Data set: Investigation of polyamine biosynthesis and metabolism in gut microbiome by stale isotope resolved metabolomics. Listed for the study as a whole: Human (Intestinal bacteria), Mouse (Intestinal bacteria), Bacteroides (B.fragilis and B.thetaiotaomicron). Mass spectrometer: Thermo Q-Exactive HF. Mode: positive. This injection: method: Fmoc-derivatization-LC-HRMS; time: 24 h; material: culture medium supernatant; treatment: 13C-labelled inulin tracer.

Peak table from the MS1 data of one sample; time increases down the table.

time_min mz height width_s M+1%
6.79 81.0705 2.0e6 2 -
6.80 81.0704 2.2e6 5 -
6.81 165.0698 2.9e6 11 14
6.81 104.0498 2.2e6 1 -
6.81 329.2460 1.6e6 6 -
6.82 116.0528 1.9e6 2 -
6.82 102.1280 1.3e6 4 -
6.82 355.1647 6.6e5 6 27
6.82 311.2719 5.8e5 7 -
6.82 328.2426 5.7e5 5 -
6.82 171.1569 3.0e6 6 -
6.82 266.2142 2.9e6 6 -
6.82 114.0915 2.8e6 6 -
6.82 247.2003 2.6e6 6 -
6.82 201.1949 1.8e6 6 -
6.82 193.0647 1.2e6 12 19
6.82 292.0964 1.0e6 6 18
6.82 190.2072 9.6e5 6 -
6.83 104.0498 3.0e6 1 -
6.83 169.1413 1.7e6 7 -
6.83 218.2021 1.4e6 6 -
6.83 170.1535 7.7e5 6 -
6.83 200.1916 5.4e5 6 -
6.83 234.0910 1.1e6 6 21
6.84 265.2108 8.8e5 6 -
6.84 149.0448 5.9e5 12 -
6.84 168.1379 5.5e5 6 -
6.84 136.0214 1.6e6 2 -
6.84 88.1125 1.1e6 11 -
6.86 160.0789 5.6e5 6 -
6.87 85.0653 8.7e5 10 -
6.87 362.3259 2.3e6 5 25
6.87 136.0214 1.8e6 3 -
6.87 80.0500 1.2e6 3 -
6.87 334.2946 9.1e5 5 24
6.87 246.1880 5.4e5 6 -
6.88 186.2214 8.2e5 5 14
6.88 81.0704 2.1e6 1 -
6.88 137.1323 9.3e5 65 -
6.89 290.2685 2.0e6 5 -
6.89 305.1691 5.5e5 6 -
6.90 306.1726 1.8e6 6 -
6.90 130.1540 1.0e6 8 -
6.90 123.0806 6.8e5 22 -
6.91 89.0602 2.7e6 6 -
6.91 114.0915 2.7e6 11 -
6.91 444.1858 9.3e5 6 23
6.91 421.1098 5.7e5 5 -
6.91 516.2071 6.1e5 6 27
6.93 81.0704 2.2e6 5 -
6.93 116.0528 1.8e6 16 -
6.93 353.1953 9.1e5 6 -
6.93 399.1281 6.6e5 6 -
6.93 265.0703 5.6e5 6 -
6.94 137.0596 6.4e5 28 -
6.94 353.2459 6.1e5 5 -
6.94 149.0447 6.7e5 4 -
6.95 115.1119 1.1e6 45 -
6.95 262.1828 8.1e5 5 -
6.95 324.2110 7.8e5 6 -
6.95 272.1574 5.8e5 6 -
6.95 325.2147 2.5e6 5 -
6.95 89.0602 2.5e6 2 -
6.95 102.1280 1.4e6 2 -
6.95 271.1541 1.3e6 5 -
6.95 130.1541 1.0e6 5 7
6.96 308.1882 8.6e5 5 -
6.96 136.0214 1.8e6 4 -
6.96 85.0653 8.7e5 4 -
6.97 327.1909 1.1e6 8 18
6.98 102.1280 1.3e6 5 -
6.98 130.1543 1.2e6 5 -
6.99 80.0500 1.2e6 4 -
6.99 127.0754 7.3e5 2 -
6.99 149.0447 6.8e5 9 -
7.00 136.0214 1.7e6 1 -
7.01 83.0861 7.2e5 62 -
7.02 102.0916 6.9e5 10 -
7.02 238.0858 6.5e5 7 17
7.02 81.0705 2.6e6 2 8
7.02 79.0548 1.9e6 37 -
7.02 229.1332 1.1e6 6 20
7.02 195.0802 1.0e6 7 -
7.03 89.0602 2.6e6 4 -
7.03 393.1667 7.8e5 7 -
7.03 95.0859 6.5e5 26 -
7.03 127.0754 1.7e6 3 11
7.03 118.0652 1.0e6 7 5
7.03 125.0961 8.5e5 6 -
7.04 129.0910 5.9e5 9 -
7.04 106.0865 5.8e5 6 -
7.04 284.1642 5.7e5 6 -
7.04 150.0760 5.4e5 5 -
7.04 149.0960 2.4e6 7 13
7.04 133.1010 2.3e6 7 11
7.04 731.3964 2.2e6 5 41
7.04 80.0500 1.3e6 11 -
7.04 130.1541 1.1e6 10 -
7.05 81.0704 2.4e6 5 -
7.05 372.2375 1.6e6 6 21
